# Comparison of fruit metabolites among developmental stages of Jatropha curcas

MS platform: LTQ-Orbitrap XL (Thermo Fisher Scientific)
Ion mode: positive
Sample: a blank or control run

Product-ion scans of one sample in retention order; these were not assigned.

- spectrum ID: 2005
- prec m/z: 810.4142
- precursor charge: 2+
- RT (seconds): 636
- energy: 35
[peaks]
(665.833 9)
(666.585 9)
(679.788 28)
(680.518 31)
(722.337 8)
(723.116 9)
(736.608 100)
(737.585 20)
(787.879 11)
(788.573 10)
(793.248 5)
(801.768 13)
(994.421 5)
(1065.545 8)
(1164.474 17)
(1165.547 13)
(1221.619 9)
(1222.551 5)

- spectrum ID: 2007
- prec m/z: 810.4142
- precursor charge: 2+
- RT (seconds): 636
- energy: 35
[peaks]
(666.079 17)
(680.111 88)
(681.105 15)
(722.391 10)
(723.059 13)
(736.329 99)
(737.164 100)
(787.774 11)
(788.478 23)
(793.991 6)
(801.819 43)
(802.536 15)
(1065.366 12)
(1066.359 8)
(1164.462 30)
(1165.475 21)
(1221.521 14)
(1222.561 8)

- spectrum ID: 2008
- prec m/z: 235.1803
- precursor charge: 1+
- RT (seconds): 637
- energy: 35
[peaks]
(86.062 100)
(87.087 6)
(151.165 4)
(166.085 25)
(167.139 3)
(179.109 2)
(195.032 2)
(217.081 1)
(219.215 2)
(220.998 3)

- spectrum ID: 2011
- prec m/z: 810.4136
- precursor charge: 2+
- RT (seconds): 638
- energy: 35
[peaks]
(665.997 19)
(666.956 6)
(679.833 42)
(680.596 49)
(722.410 10)
(723.130 15)
(736.348 100)
(737.074 90)
(788.137 28)
(793.193 12)
(801.752 19)
(994.436 8)
(1065.493 13)
(1164.487 32)
(1165.515 17)
(1166.599 8)
(1221.490 12)
(1222.653 9)

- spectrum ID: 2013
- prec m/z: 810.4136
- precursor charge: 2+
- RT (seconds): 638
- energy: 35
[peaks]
(665.815 6)
(666.444 6)
(680.051 47)
(681.087 13)
(722.479 7)
(723.138 7)
(736.610 100)
(737.553 18)
(787.953 12)
(788.598 8)
(793.749 5)
(801.818 25)
(802.592 6)
(1065.445 7)
(1164.510 19)
(1165.566 12)
(1221.537 7)
(1222.588 4)

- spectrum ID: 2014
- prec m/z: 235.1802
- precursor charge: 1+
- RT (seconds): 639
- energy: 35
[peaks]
(86.086 100)
(151.108 5)
(166.097 27)
(167.102 3)
(179.092 1)
(194.865 2)
(217.016 1)
(219.064 1)
(221.102 3)

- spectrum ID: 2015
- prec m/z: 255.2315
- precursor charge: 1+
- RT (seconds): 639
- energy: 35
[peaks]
(81.069 19)
(95.110 17)
(97.084 8)
(99.005 5)
(107.101 5)
(109.109 14)
(111.076 5)
(121.095 19)
(123.153 17)
(127.118 5)
(135.155 26)
(137.113 10)
(141.093 9)
(149.149 19)
(163.170 13)
(212.974 4)
(219.197 50)
(237.171 100)

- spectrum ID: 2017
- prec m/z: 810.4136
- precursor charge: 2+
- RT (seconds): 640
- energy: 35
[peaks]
(665.881 13)
(666.572 11)
(680.075 90)
(681.078 14)
(722.689 23)
(736.361 100)
(737.078 96)
(788.347 33)
(793.201 15)
(801.796 23)
(994.467 9)
(1065.447 13)
(1066.419 7)
(1164.504 31)
(1165.476 19)
(1166.438 6)
(1221.559 13)
(1222.589 10)

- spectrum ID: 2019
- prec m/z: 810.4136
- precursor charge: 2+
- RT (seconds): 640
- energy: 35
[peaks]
(666.106 10)
(679.778 28)
(680.542 31)
(681.533 5)
(722.293 5)
(722.937 9)
(736.573 100)
(737.579 15)
(787.877 7)
(788.712 10)
(793.521 5)
(801.451 5)
(802.052 29)
(1065.474 7)
(1164.464 19)
(1165.516 13)
(1221.466 9)
(1222.539 5)

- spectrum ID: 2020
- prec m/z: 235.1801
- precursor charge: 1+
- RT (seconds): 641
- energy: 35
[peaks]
(86.075 100)
(87.107 5)
(151.096 4)
(166.070 28)
(167.158 3)
(179.176 1)
(194.919 2)
(217.108 1)
(219.232 2)
(221.107 3)

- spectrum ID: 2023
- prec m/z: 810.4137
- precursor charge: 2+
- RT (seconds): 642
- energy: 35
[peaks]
(666.099 14)
(679.834 32)
(680.594 36)
(722.629 12)
(727.828 4)
(736.593 100)
(737.462 19)
(788.089 16)
(789.054 5)
(793.199 5)
(801.873 17)
(994.435 5)
(1065.470 8)
(1066.490 6)
(1164.515 19)
(1165.542 10)
(1221.553 9)
(1222.487 5)

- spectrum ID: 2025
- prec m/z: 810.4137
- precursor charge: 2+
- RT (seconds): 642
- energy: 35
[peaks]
(665.838 7)
(666.555 7)
(680.059 44)
(681.044 11)
(722.616 13)
(736.577 100)
(737.655 19)
(788.108 15)
(793.708 7)
(801.817 22)
(802.497 5)
(994.436 4)
(1065.390 8)
(1066.378 5)
(1164.471 18)
(1165.516 11)
(1221.464 7)
(1222.567 6)

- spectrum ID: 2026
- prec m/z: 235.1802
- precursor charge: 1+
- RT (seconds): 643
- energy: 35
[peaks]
(86.059 100)
(87.097 6)
(151.070 3)
(166.107 27)
(167.200 3)
(179.210 1)
(194.787 2)
(219.206 2)
(221.067 4)

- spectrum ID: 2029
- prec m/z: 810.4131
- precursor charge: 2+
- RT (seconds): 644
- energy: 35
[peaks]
(666.214 15)
(679.808 26)
(680.423 27)
(681.068 9)
(722.299 8)
(723.107 9)
(736.584 100)
(737.549 25)
(788.136 20)
(793.083 5)
(801.771 14)
(994.388 5)
(1065.479 8)
(1066.479 5)
(1164.468 21)
(1165.542 12)
(1221.485 8)
(1222.494 6)

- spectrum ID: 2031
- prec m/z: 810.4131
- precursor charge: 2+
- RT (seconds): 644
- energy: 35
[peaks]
(665.855 7)
(666.692 8)
(679.823 25)
(680.425 21)
(681.074 10)
(722.582 11)
(736.643 100)
(737.661 21)
(788.144 17)
(801.804 27)
(802.538 8)
(994.372 5)
(1065.451 7)
(1066.467 4)
(1164.451 16)
(1165.451 13)
(1166.499 4)
(1221.540 8)

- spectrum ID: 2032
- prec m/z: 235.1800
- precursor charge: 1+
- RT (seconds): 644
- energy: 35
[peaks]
(86.046 100)
(151.042 4)
(166.060 21)
(167.189 2)
(195.139 1)
(216.969 1)
(219.180 2)
(221.082 3)

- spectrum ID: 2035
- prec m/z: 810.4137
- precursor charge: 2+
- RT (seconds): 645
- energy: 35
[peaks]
(666.077 21)
(680.178 98)
(722.442 13)
(723.092 15)
(736.381 100)
(737.062 93)
(788.017 23)
(789.011 7)
(793.169 10)
(801.821 21)
(994.412 8)
(1065.426 13)
(1066.437 8)
(1164.481 28)
(1165.499 21)
(1166.582 8)
(1221.506 15)
(1222.586 8)

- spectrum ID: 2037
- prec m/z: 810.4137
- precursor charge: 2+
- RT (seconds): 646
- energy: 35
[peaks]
(665.818 6)
(666.556 9)
(679.810 31)
(680.613 31)
(722.608 14)
(736.588 100)
(737.586 26)
(787.837 9)
(788.610 10)
(793.696 5)
(801.429 5)
(802.157 27)
(1065.473 7)
(1164.464 19)
(1165.515 14)
(1166.546 5)
(1221.510 8)
(1222.560 5)

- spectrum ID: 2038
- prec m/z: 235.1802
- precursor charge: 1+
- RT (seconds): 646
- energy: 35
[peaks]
(86.082 100)
(87.067 5)
(151.089 3)
(166.094 24)
(167.202 2)
(179.139 1)
(195.027 2)
(217.055 1)
(219.185 2)
(220.960 3)

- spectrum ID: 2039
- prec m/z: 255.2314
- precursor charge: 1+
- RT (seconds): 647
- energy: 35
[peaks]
(81.107 16)
(85.042 4)
(93.072 4)
(97.089 9)
(107.096 5)
(111.061 4)
(121.032 20)
(123.135 19)
(127.095 6)
(135.097 26)
(137.085 11)
(141.023 7)
(149.148 17)
(163.201 11)
(177.165 6)
(212.967 4)
(219.218 49)
(237.144 100)

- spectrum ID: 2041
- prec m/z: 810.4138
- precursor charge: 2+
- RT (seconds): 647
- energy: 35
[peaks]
(666.081 23)
(680.032 81)
(681.011 17)
(722.412 14)
(723.076 14)
(727.761 5)
(736.390 100)
(737.128 98)
(788.074 26)
(793.187 9)
(801.860 23)
(994.444 7)
(1065.369 13)
(1066.487 7)
(1164.447 31)
(1165.576 21)
(1221.520 13)
(1222.521 8)

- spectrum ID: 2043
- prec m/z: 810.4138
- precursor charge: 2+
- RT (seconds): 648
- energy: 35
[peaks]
(665.789 9)
(666.583 12)
(680.077 75)
(681.040 19)
(722.588 20)
(736.389 100)
(737.058 99)
(738.069 7)
(787.857 12)
(788.508 18)
(801.777 46)
(802.532 9)
(1065.472 12)
(1066.466 7)
(1164.483 28)
(1165.470 20)
(1221.532 13)
(1222.566 9)

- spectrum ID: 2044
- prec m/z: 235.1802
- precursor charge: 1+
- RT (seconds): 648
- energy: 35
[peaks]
(86.079 100)
(151.067 3)
(166.147 24)
(167.184 2)
(179.156 1)
(194.986 2)
(219.203 2)
(221.068 3)

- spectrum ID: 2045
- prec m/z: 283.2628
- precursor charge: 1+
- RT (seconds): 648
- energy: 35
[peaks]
(95.042 24)
(97.128 9)
(107.133 6)
(109.118 22)
(111.096 6)
(121.143 13)
(123.125 12)
(135.117 26)
(137.149 6)
(149.115 21)
(151.134 8)
(163.140 9)
(165.072 7)
(169.050 5)
(241.049 6)
(247.218 62)
(265.187 100)
(266.995 8)

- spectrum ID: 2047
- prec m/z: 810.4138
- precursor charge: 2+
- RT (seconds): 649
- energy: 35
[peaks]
(666.154 11)
(680.006 47)
(680.987 14)
(722.655 12)
(736.605 100)
(737.574 17)
(788.080 10)
(793.131 6)
(794.022 3)
(801.796 12)
(994.397 4)
(1065.403 9)
(1066.399 4)
(1164.479 18)
(1165.497 10)
(1166.545 3)
(1221.461 6)
(1222.485 4)

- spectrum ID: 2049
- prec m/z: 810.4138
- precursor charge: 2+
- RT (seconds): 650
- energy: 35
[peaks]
(665.808 11)
(666.537 13)
(680.088 87)
(681.070 21)
(722.701 21)
(736.401 97)
(737.086 100)
(788.186 30)
(789.176 7)
(793.485 11)
(801.840 47)
(802.619 7)
(1065.522 13)
(1066.474 10)
(1164.454 36)
(1165.493 23)
(1221.474 10)
(1222.484 9)

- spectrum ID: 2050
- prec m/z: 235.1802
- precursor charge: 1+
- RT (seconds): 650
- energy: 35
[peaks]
(86.051 100)
(151.035 4)
(166.036 26)
(167.090 3)
(179.127 2)
(194.971 2)
(216.997 1)
(219.122 2)
(221.012 4)

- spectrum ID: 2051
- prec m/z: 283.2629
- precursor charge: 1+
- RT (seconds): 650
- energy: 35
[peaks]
(93.099 4)
(95.062 23)
(97.083 6)
(107.074 7)
(109.127 19)
(111.037 4)
(121.139 12)
(123.077 8)
(135.116 27)
(137.177 5)
(149.133 21)
(151.104 7)
(165.080 8)
(169.114 5)
(191.155 6)
(247.203 62)
(265.145 100)
(267.146 8)

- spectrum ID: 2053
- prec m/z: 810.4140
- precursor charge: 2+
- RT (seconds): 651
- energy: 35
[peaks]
(666.077 20)
(667.116 6)
(680.051 74)
(681.033 18)
(722.404 12)
(723.157 14)
(736.394 100)
(737.061 88)
(788.072 24)
(793.674 12)
(801.865 29)
(994.433 8)
(1065.414 13)
(1066.375 6)
(1164.488 28)
(1165.563 18)
(1221.485 12)
(1222.520 11)

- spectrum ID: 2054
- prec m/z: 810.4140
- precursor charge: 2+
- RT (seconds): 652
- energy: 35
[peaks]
(665.837 11)
(666.587 9)
(679.806 30)
(680.417 24)
(681.030 10)
(722.608 13)
(727.973 5)
(736.580 100)
(737.618 30)
(787.872 12)
(788.743 10)
(793.663 5)
(801.812 30)
(802.519 7)
(1065.496 10)
(1164.525 21)
(1165.527 11)
(1221.466 7)

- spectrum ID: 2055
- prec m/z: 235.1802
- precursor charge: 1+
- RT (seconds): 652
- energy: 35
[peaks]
(86.048 100)
(87.058 6)
(151.030 4)
(166.114 26)
(167.099 3)
(179.115 1)
(194.891 2)
(217.094 1)
(219.237 1)
(221.092 3)

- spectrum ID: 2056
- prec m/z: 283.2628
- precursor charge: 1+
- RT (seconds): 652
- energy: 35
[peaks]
(93.029 5)
(95.091 25)
(109.044 19)
(111.132 5)
(121.158 15)
(137.179 5)
(149.121 23)
(151.037 9)
(155.194 4)
(163.105 11)
(165.176 6)
(169.040 4)
(225.022 4)
(241.155 4)
(247.222 57)
(255.133 3)
(265.259 100)
(267.021 7)

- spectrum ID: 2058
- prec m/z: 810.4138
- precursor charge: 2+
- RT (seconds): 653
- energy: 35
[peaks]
(665.828 8)
(666.635 7)
(680.052 54)
(681.038 9)
(722.609 14)
(723.570 5)
(736.545 100)
(737.547 20)
(788.036 17)
(789.153 4)
(793.137 7)
(801.763 14)
(1065.447 7)
(1066.422 4)
(1164.538 20)
(1165.532 12)
(1221.475 7)
(1222.672 6)

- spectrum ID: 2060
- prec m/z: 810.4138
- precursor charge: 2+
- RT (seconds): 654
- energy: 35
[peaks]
(666.119 20)
(679.878 50)
(680.565 40)
(722.591 20)
(736.353 100)
(737.109 96)
(787.827 13)
(788.526 19)
(793.606 12)
(801.794 42)
(802.463 9)
(994.353 7)
(1065.449 13)
(1066.543 7)
(1164.509 29)
(1165.493 20)
(1166.501 8)
(1221.530 13)

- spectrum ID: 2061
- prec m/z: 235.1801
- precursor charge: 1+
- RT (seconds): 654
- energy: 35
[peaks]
(86.052 100)
(87.113 6)
(151.072 3)
(166.067 24)
(167.118 3)
(179.145 1)
(195.020 2)
(219.174 2)
(221.007 3)

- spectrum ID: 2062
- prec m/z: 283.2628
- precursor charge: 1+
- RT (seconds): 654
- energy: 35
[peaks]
(97.036 6)
(109.039 15)
(111.056 4)
(121.116 15)
(123.147 9)
(135.121 23)
(137.170 6)
(149.179 20)
(151.125 7)
(163.186 11)
(165.143 6)
(169.094 5)
(177.133 5)
(191.157 6)
(241.127 6)
(247.220 60)
(265.213 100)
(267.026 8)

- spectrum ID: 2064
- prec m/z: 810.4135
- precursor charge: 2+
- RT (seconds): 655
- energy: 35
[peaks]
(665.917 13)
(666.522 12)
(679.883 52)
(680.596 49)
(722.704 21)
(736.348 100)
(737.055 92)
(738.091 8)
(788.122 28)
(793.232 8)
(802.028 23)
(994.416 7)
(1065.503 11)
(1066.521 9)
(1164.436 32)
(1165.544 19)
(1221.592 14)
(1222.600 9)

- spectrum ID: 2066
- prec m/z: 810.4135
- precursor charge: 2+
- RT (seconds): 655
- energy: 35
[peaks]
(666.100 11)
(680.068 50)
(681.115 10)
(722.601 11)
(727.888 4)
(736.608 100)
(737.530 22)
(788.106 16)
(793.266 6)
(794.181 4)
(801.914 31)
(1065.477 8)
(1066.550 4)
(1164.452 19)
(1165.508 12)
(1166.562 4)
(1221.602 8)
(1222.548 5)

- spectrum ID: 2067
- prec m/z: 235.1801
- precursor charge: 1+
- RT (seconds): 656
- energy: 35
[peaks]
(86.054 100)
(87.095 6)
(151.066 4)
(166.096 23)
(167.200 3)
(195.024 2)
(217.077 1)
(219.265 2)
(221.115 4)

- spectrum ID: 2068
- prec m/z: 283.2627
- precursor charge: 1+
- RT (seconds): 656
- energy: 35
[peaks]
(93.113 4)
(95.060 23)
(97.070 7)
(107.130 8)
(109.103 18)
(111.085 4)
(121.062 15)
(149.111 22)
(151.116 9)
(155.194 3)
(165.150 7)
(169.110 5)
(177.199 7)
(183.075 3)
(224.951 3)
(241.167 4)
(265.152 100)
(267.068 6)

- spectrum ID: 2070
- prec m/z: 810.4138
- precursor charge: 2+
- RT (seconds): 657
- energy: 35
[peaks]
(665.806 12)
(666.715 13)
(680.042 71)
(681.070 19)
(722.615 24)
(736.376 88)
(737.125 100)
(787.837 14)
(788.581 15)
(793.170 8)
(801.752 21)
(1065.463 10)
(1066.457 7)
(1164.484 29)
(1165.539 19)
(1166.497 8)
(1221.484 10)
(1222.519 8)

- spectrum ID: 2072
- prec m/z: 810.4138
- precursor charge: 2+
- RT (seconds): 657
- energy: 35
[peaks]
(665.805 7)
(666.545 9)
(679.793 24)
(680.421 20)
(681.120 9)
(722.357 6)
(723.151 8)
(736.600 100)
(737.571 18)
(788.108 11)
(801.814 26)
(802.536 6)
(1065.474 7)
(1066.473 5)
(1164.457 17)
(1165.519 11)
(1221.521 7)
(1222.568 5)

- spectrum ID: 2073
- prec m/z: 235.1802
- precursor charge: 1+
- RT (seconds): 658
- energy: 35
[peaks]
(86.031 100)
(87.066 6)
(151.065 4)
(166.072 27)
(167.098 3)
(194.966 1)
(218.092 1)
(219.192 2)
(221.137 2)

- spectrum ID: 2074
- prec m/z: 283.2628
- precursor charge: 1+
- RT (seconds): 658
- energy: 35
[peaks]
(93.043 5)
(95.120 20)
(97.053 7)
(107.097 7)
(109.096 20)
(111.086 5)
(121.107 15)
(123.114 8)
(135.124 25)
(149.159 21)
(163.157 11)
(165.057 6)
(169.066 6)
(177.226 8)
(241.283 4)
(247.251 56)
(265.174 100)
(267.117 5)

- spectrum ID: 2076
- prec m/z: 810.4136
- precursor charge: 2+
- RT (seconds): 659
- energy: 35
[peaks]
(666.097 22)
(679.796 45)
(680.533 53)
(722.534 22)
(736.349 100)
(737.096 87)
(738.026 8)
(787.793 16)
(788.620 18)
(793.544 11)
(801.715 20)
(802.410 7)
(994.467 7)
(1065.482 12)
(1164.489 35)
(1165.490 17)
(1221.474 13)
(1222.513 11)

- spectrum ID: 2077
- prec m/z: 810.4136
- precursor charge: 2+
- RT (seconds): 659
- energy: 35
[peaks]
(665.834 6)
(666.531 7)
(680.057 43)
(681.115 10)
(722.631 12)
(736.638 100)
(737.635 19)
(788.078 15)
(788.861 4)
(794.112 4)
(801.328 5)
(802.092 31)
(994.426 6)
(1065.508 8)
(1164.508 17)
(1165.549 11)
(1166.528 4)
(1221.558 8)

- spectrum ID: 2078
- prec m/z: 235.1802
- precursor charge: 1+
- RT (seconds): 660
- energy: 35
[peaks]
(86.052 100)
(87.068 6)
(151.102 4)
(166.051 27)
(167.186 3)
(179.071 1)
(194.808 2)
(217.113 1)
(219.146 2)
(221.025 3)

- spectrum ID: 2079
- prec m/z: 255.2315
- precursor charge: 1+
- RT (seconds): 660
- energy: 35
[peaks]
(81.054 15)
(83.051 4)
(85.017 4)
(93.096 4)
(107.114 4)
(111.139 4)
(113.121 4)
(121.042 18)
(123.099 19)
(127.110 7)
(135.060 25)
(137.066 13)
(140.999 9)
(149.110 18)
(163.171 13)
(177.214 4)
(219.201 56)
(237.176 100)

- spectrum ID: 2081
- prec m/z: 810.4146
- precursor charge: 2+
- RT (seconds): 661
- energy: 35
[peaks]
(666.262 13)
(679.814 31)
(680.550 31)
(722.669 12)
(727.923 4)
(736.602 100)
(737.596 17)
(788.135 17)
(793.472 7)
(801.757 16)
(994.417 4)
(1065.411 8)
(1066.461 5)
(1164.452 17)
(1165.507 13)
(1166.433 4)
(1221.506 10)
(1222.550 7)

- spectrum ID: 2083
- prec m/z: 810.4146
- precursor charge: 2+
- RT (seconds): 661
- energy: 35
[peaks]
(666.098 10)
(679.780 28)
(680.557 31)
(722.413 8)
(723.057 9)
(736.567 100)
(737.537 22)
(787.756 8)
(788.367 11)
(793.154 5)
(801.800 26)
(802.555 7)
(1065.442 8)
(1066.459 5)
(1164.487 19)
(1165.520 14)
(1221.612 7)
(1222.558 5)

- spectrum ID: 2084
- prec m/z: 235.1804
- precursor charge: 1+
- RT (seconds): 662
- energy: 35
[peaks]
(86.078 100)
(87.092 6)
(151.119 4)
(166.092 28)
(167.090 3)
(179.088 1)
(194.789 2)
(217.138 1)
(218.072 1)
(219.133 2)
(221.002 3)

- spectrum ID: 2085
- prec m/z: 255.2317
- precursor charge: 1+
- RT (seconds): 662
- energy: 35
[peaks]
(81.029 16)
(85.075 4)
(95.059 17)
(97.110 8)
(107.050 5)
(111.057 4)
(123.153 18)
(127.170 4)
(135.181 23)
(141.125 7)
(149.109 18)
(163.193 12)
(177.197 3)
(213.046 4)
(214.081 4)
(219.263 51)
(225.228 3)
(237.147 100)

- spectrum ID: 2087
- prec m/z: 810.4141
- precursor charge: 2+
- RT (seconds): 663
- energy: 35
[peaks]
(666.181 14)
(680.115 48)
(681.101 8)
(722.348 7)
(723.168 8)
(727.666 4)
(736.569 100)
(737.568 18)
(788.099 16)
(793.079 5)
(801.520 5)
(802.162 10)
(994.359 4)
(1065.456 7)
(1164.432 17)
(1165.461 10)
(1221.522 8)
(1222.488 5)

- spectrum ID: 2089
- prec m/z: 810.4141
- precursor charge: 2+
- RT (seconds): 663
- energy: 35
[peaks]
(666.066 23)
(679.898 55)
(680.547 52)
(722.354 11)
(723.219 15)
(736.350 100)
(736.961 74)
(737.620 42)
(787.828 14)
(788.626 19)
(793.132 9)
(801.796 46)
(802.618 11)
(1065.477 14)
(1164.473 29)
(1165.516 21)
(1221.531 14)
(1222.608 10)

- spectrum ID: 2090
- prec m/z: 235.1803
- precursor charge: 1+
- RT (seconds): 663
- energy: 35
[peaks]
(86.039 100)
(87.045 5)
(151.035 4)
(166.054 28)
(167.164 3)
(179.056 2)
(195.032 2)
(217.069 1)
(219.171 2)
(221.081 4)

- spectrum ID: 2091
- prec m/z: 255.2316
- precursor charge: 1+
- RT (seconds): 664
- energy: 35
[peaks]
(81.011 17)
(83.103 4)
(95.029 15)
(109.126 15)
(111.092 3)
(121.106 19)
(123.096 20)
(127.094 6)
(135.161 24)
(137.162 10)
(141.099 8)
(149.129 18)
(163.180 12)
(167.073 3)
(177.196 6)
(213.058 5)
(219.255 52)
(237.182 100)

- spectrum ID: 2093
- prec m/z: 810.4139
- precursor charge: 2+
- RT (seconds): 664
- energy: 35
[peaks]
(666.018 12)
(680.038 50)
(681.073 10)
(722.357 8)
(723.105 8)
(727.722 4)
(736.585 100)
(737.616 17)
(788.051 13)
(793.226 6)
(801.826 14)
(994.429 4)
(1065.397 7)
(1066.464 4)
(1164.491 16)
(1165.518 13)
(1221.529 8)
(1222.658 4)

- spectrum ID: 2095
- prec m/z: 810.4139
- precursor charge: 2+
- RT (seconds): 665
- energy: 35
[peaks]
(666.013 10)
(680.281 57)
(722.657 11)
(736.629 100)
(737.551 17)
(787.902 9)
(788.562 10)
(793.136 5)
(794.027 5)
(801.411 6)
(802.026 27)
(1065.452 7)
(1066.459 4)
(1164.438 18)
(1165.461 12)
(1166.457 4)
(1221.484 7)
(1222.550 5)

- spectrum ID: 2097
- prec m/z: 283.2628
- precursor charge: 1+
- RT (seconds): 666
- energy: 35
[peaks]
(92.997 5)
(95.124 26)
(97.055 6)
(107.102 8)
(109.050 18)
(121.074 13)
(123.164 9)
(135.108 28)
(137.158 6)
(149.116 17)
(151.156 8)
(165.063 7)
(169.089 7)
(177.183 8)
(191.178 6)
(247.269 61)
(265.158 100)
(267.017 9)

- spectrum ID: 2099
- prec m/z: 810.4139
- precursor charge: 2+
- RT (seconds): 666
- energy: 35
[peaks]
(666.122 13)
(679.800 29)
(680.501 30)
(681.469 4)
(722.601 13)
(736.569 100)
(737.510 23)
(788.017 17)
(793.495 7)
(794.476 4)
(801.763 17)
(994.404 4)
(1065.358 7)
(1066.420 4)
(1164.461 19)
(1165.495 10)
(1221.481 8)
(1222.578 5)
